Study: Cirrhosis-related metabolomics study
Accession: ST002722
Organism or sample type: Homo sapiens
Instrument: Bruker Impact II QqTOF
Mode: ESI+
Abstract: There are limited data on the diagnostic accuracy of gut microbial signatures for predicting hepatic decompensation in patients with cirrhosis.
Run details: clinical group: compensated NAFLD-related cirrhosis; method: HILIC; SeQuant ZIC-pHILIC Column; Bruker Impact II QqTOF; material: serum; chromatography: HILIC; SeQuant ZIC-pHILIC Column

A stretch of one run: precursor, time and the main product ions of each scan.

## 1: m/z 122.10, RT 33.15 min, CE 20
122.10:100

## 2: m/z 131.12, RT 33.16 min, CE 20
84.08:32 86.10:100 89.08:25

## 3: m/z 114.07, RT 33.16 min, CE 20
70.07:87 114.07:100

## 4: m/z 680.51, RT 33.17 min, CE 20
607.40:20 663.46:100 664.47:51 665.47:10

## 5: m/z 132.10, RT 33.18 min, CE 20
86.10:100

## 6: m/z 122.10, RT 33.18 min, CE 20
122.10:100

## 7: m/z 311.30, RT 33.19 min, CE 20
91.06:100 149.03:34 311.21:58

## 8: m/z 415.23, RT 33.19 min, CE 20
119.09:100

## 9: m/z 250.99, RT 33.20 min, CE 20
196.97:77 223.98:100 241.99:94 250.99:61

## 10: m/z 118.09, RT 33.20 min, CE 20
72.08:100

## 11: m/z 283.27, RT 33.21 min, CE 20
73.03:100 81.07:72 251.21:75

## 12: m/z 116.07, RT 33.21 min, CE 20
70.07:48 72.08:100

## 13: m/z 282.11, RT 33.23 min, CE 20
73.03:100 265.01:95 282.11:93

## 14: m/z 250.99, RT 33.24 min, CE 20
196.97:73 223.98:100 241.99:84 250.99:52

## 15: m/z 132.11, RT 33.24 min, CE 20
86.10:100

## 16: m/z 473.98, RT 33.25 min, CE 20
464.97:100 473.96:94

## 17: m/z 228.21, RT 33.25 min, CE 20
67.06:50 81.07:74 95.09:100 109.10:60

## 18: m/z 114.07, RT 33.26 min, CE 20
70.07:78 114.07:100

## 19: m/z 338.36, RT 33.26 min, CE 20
90.06:100 338.35:75

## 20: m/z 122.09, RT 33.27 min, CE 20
122.10:100

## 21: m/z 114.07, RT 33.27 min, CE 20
70.07:77 114.07:100

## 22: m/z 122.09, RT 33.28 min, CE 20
122.10:100

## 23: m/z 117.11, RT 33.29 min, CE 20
70.07:31 72.08:100

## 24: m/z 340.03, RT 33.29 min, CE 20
90.06:100 325.32:74 338.35:82

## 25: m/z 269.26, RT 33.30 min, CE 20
223.98:47 241.99:35 250.99:100 251.99:25

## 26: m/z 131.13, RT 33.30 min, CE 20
86.10:100 131.12:28

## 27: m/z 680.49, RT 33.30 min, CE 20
607.40:24 608.40:12 663.46:100 664.46:49 665.47:10

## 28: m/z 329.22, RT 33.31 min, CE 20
91.06:100 311.30:56

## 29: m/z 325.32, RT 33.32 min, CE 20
311.30:100

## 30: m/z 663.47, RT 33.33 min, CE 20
663.46:100
